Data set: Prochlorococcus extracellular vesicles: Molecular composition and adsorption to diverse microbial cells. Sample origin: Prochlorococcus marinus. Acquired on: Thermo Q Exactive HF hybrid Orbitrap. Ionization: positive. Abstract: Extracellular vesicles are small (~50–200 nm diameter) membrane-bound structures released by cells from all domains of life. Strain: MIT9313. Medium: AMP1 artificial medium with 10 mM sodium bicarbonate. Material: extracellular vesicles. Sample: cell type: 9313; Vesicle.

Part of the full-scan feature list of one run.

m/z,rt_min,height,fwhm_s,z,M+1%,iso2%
664.350,23.90,2.7e5,8,2,47,-
561.828,23.90,2.3e5,13,-,-,-
633.349,23.90,1.4e5,5,-,-,-
127.087,23.90,1.3e5,8,-,-,-
190.954,23.92,3.8e5,4,-,-,-
803.286,23.92,3.4e5,7,-,-,-
816.250,23.92,2.8e5,13,-,-,-
717.332,23.93,5.4e5,25,-,-,-
583.810,23.93,5.3e5,11,-,-,-
590.856,23.93,4.6e5,9,-,-,-
834.286,23.93,4.3e5,10,-,-,-
686.332,23.93,4.0e5,6,2,76,-
675.341,23.93,3.6e5,14,-,-,-
647.783,23.93,3.5e5,17,-,-,-
316.921,23.93,3.5e5,33,-,-,-
772.286,23.93,3.3e5,22,-,-,-
796.242,23.93,3.3e5,10,-,-,-
728.323,23.95,5.4e5,10,2,64,-
867.259,23.95,2.7e5,13,-,-,-
682.798,23.95,2.0e5,21,-,-,-
539.847,23.95,1.9e5,8,-,-,-
634.772,23.95,1.4e5,7,-,-,-
196.941,23.96,4.8e5,38,-,-,-
781.804,23.96,3.7e5,4,-,-,-
805.260,23.96,2.8e5,6,-,-,-
836.259,23.96,2.5e5,21,-,-,-
784.817,23.96,2.4e5,13,-,-,-
898.260,23.96,1.4e5,11,-,-,-
210.976,23.96,1.3e5,10,-,-,-
188.941,23.96,1.2e5,7,-,-,-
638.797,23.98,4.4e5,30,-,-,-
699.770,23.98,4.3e5,30,-,-,-
865.786,23.98,3.9e5,6,-,-,-
719.304,23.98,3.1e5,4,-,-,-
759.823,23.99,5.3e5,23,-,-,-
638.835,23.99,3.8e5,5,-,-,-
659.277,23.99,3.0e5,11,-,-,-
94.546,23.99,1.2e5,13,-,-,-
761.296,24.01,2.4e5,7,-,-,-
422.886,24.01,1.5e5,21,-,-,-
125.071,24.01,1.4e5,6,-,-,-
706.340,24.05,4.8e5,14,-,-,-
106.040,24.05,2.8e5,11,-,-,-
118.123,24.05,2.2e5,8,-,-,-
228.934,24.05,1.3e5,16,-,-,-
209.942,24.07,4.8e5,36,-,-,-
886.802,24.07,4.6e5,4,-,-,-
827.240,24.07,4.0e5,5,-,-,-
224.002,24.07,3.3e5,16,-,-,-
189.025,24.07,2.5e5,23,-,-,-
136.087,24.07,1.4e5,7,-,-,-
145.980,24.07,1.2e5,5,-,-,-
532.833,24.08,3.9e5,4,-,-,-
293.955,24.08,3.2e5,27,-,-,-
308.885,24.08,2.2e5,14,-,-,-
82.027,24.10,4.6e5,20,-,-,-
129.333,24.10,4.0e5,6,-,-,-
123.053,24.10,2.4e5,7,-,-,-
510.889,24.11,4.1e5,14,-,-,-
448.888,24.11,3.0e5,9,-,-,-
876.276,24.11,2.2e5,11,-,-,-
554.851,24.13,2.2e5,33,-,-,-
673.808,24.14,2.6e5,5,-,-,-
821.763,24.16,4.0e5,11,-,-,-
85.077,24.17,4.3e5,9,-,-,-
874.745,24.19,4.5e5,21,-,-,-
863.754,24.19,4.3e5,13,-,-,-
357.909,24.19,3.0e5,7,-,-,-
865.726,24.19,2.9e5,10,-,-,-
686.758,24.20,3.9e5,13,-,-,-
737.781,24.20,3.2e5,14,-,-,-
878.690,24.20,2.8e5,8,-,-,-
825.708,24.20,2.6e5,13,-,-,-
880.756,24.20,1.4e5,12,-,-,-
575.293,24.22,4.7e5,27,-,-,-
601.847,24.22,4.4e5,9,-,-,-
809.301,24.22,4.3e5,8,2,82,-
812.744,24.22,4.0e5,15,-,-,-
470.870,24.22,3.4e5,10,-,-,-
610.804,24.22,3.2e5,11,-,-,-
898.697,24.22,3.0e5,9,-,-,-
211.952,24.22,2.6e5,10,-,-,-
250.949,24.22,1.3e5,7,-,-,-
852.763,24.23,4.9e5,11,-,-,-
859.713,24.23,4.6e5,9,-,-,-
704.808,24.23,4.3e5,9,-,-,-
823.736,24.23,4.1e5,17,-,-,-
853.702,24.23,4.1e5,9,-,-,-
748.832,24.23,4.0e5,15,-,-,-
883.763,24.23,3.8e5,14,-,-,-
651.825,24.23,3.7e5,8,-,-,-
715.799,24.23,3.2e5,21,-,-,-
750.743,24.23,3.0e5,10,-,-,-
697.763,24.23,1.4e5,4,-,-,-
757.790,24.25,5.2e5,13,-,-,-
803.727,24.25,4.8e5,15,-,-,-
317.916,24.25,4.7e5,16,-,-,-
799.781,24.25,4.5e5,13,-,-,-
838.717,24.25,4.3e5,11,-,-,-
671.835,24.25,4.1e5,8,-,-,-
801.754,24.25,3.9e5,12,-,-,-
894.756,24.25,3.8e5,13,-,-,-
276.940,24.25,3.5e5,8,-,-,-
675.780,24.25,2.7e5,5,-,-,-
613.780,24.25,2.6e5,7,-,-,-
213.939,24.25,2.6e5,21,-,-,-
790.764,24.26,4.5e5,13,-,-,-
684.798,24.26,4.2e5,13,-,-,-
847.786,24.26,4.0e5,8,-,-,-
779.772,24.26,4.0e5,15,-,-,-
862.282,24.26,3.9e5,13,-,-,-
224.002,24.26,3.1e5,8,-,-,-
354.876,24.26,2.8e5,5,-,-,-
662.816,24.26,2.7e5,15,-,-,-
728.763,24.26,2.5e5,5,-,-,-
761.735,24.28,4.3e5,11,-,-,-
818.789,24.28,4.0e5,10,-,-,-
800.721,24.28,3.6e5,11,-,-,-
743.796,24.28,3.4e5,9,-,-,-
739.741,24.28,2.9e5,13,-,-,-
609.781,24.28,2.3e5,10,-,-,-
822.700,24.28,2.2e5,8,-,-,-
666.762,24.29,4.7e5,13,-,-,-
640.835,24.29,3.7e5,5,-,-,-
719.745,24.31,5.2e5,9,-,-,-
727.732,24.31,3.2e5,6,-,-,-
827.778,24.32,5.2e5,5,-,-,-
805.796,24.32,4.7e5,8,-,-,-
860.698,24.32,3.2e5,14,-,-,-
721.813,24.32,2.8e5,4,-,-,-
610.775,24.34,4.1e5,13,-,-,-
438.838,24.34,3.8e5,6,-,-,-
763.805,24.34,3.6e5,4,-,-,-
442.837,24.34,3.5e5,8,-,-,-
570.784,24.35,5.0e5,12,-,-,-
226.911,24.35,4.8e5,9,-,-,-
706.781,24.35,3.8e5,19,-,-,-
460.874,24.35,3.7e5,4,-,-,-
376.891,24.35,2.6e5,5,-,-,-
560.801,24.35,2.5e5,4,-,-,-
520.786,24.37,4.9e5,6,-,-,-
520.812,24.37,4.7e5,6,-,-,-
750.779,24.37,4.6e5,4,-,-,-
728.795,24.37,4.6e5,5,-,-,-
348.842,24.37,3.9e5,13,-,-,-
586.758,24.37,3.7e5,4,-,-,-
746.685,24.37,3.6e5,4,-,-,-
688.778,24.37,3.2e5,4,-,-,-
538.816,24.37,2.9e5,6,-,-,-
852.678,24.37,2.7e5,4,-,-,-
766.752,24.38,5.2e5,5,-,-,-
480.819,24.38,5.0e5,7,-,-,-
270.900,24.38,4.6e5,10,-,-,-
768.698,24.38,4.6e5,4,-,-,-
808.715,24.38,4.2e5,4,-,-,-
600.815,24.38,4.1e5,7,-,-,-
828.636,24.38,4.1e5,4,-,-,-
830.697,24.38,3.9e5,4,-,-,-
704.751,24.38,3.7e5,4,-,-,-
230.908,24.38,3.6e5,8,-,-,-
602.732,24.38,3.6e5,4,-,-,-
604.794,24.38,3.3e5,4,-,-,-
458.812,24.38,3.3e5,4,-,-,-
516.833,24.38,2.8e5,12,-,-,-
252.908,24.38,2.8e5,10,-,-,-
620.732,24.38,2.2e5,6,-,-,-
496.767,24.40,5.4e5,7,-,-,-
364.816,24.40,5.4e5,13,-,-,-
536.759,24.40,5.3e5,6,-,-,-
740.705,24.40,4.6e5,5,-,-,-
656.699,24.40,4.6e5,4,-,-,-
536.785,24.40,4.3e5,7,-,-,-
242.885,24.40,3.7e5,8,-,-,-
432.851,24.40,3.6e5,11,-,-,-
762.692,24.40,3.2e5,6,-,-,-
886.690,24.40,2.8e5,4,-,-,-
286.868,24.40,2.5e5,16,-,-,-
512.742,24.41,5.2e5,6,-,-,-
594.725,24.41,5.1e5,7,-,-,-
446.767,24.41,5.1e5,8,-,-,-
492.821,24.41,4.5e5,8,-,-,-
698.742,24.41,4.5e5,7,-,-,-
552.732,24.41,4.4e5,6,-,-,-
744.770,24.41,4.3e5,8,-,-,-
782.725,24.41,4.3e5,5,-,-,-
476.847,24.41,4.2e5,7,-,-,-
122.547,24.41,3.6e5,42,-,-,-
716.661,24.41,3.5e5,6,-,-,-
392.864,24.41,3.5e5,8,-,-,-
818.681,24.41,3.3e5,6,-,-,-
610.698,24.41,3.0e5,7,-,-,-
484.764,24.41,3.0e5,5,-,-,-
514.770,24.41,2.8e5,9,-,-,-
636.742,24.41,2.8e5,4,-,-,-
554.790,24.41,2.7e5,10,-,-,-
756.679,24.41,2.3e5,6,-,-,-
592.746,24.41,2.3e5,7,-,-,-
406.776,24.43,5.5e5,8,-,-,-
734.698,24.43,5.5e5,7,-,-,-
566.709,24.43,5.1e5,7,-,-,-
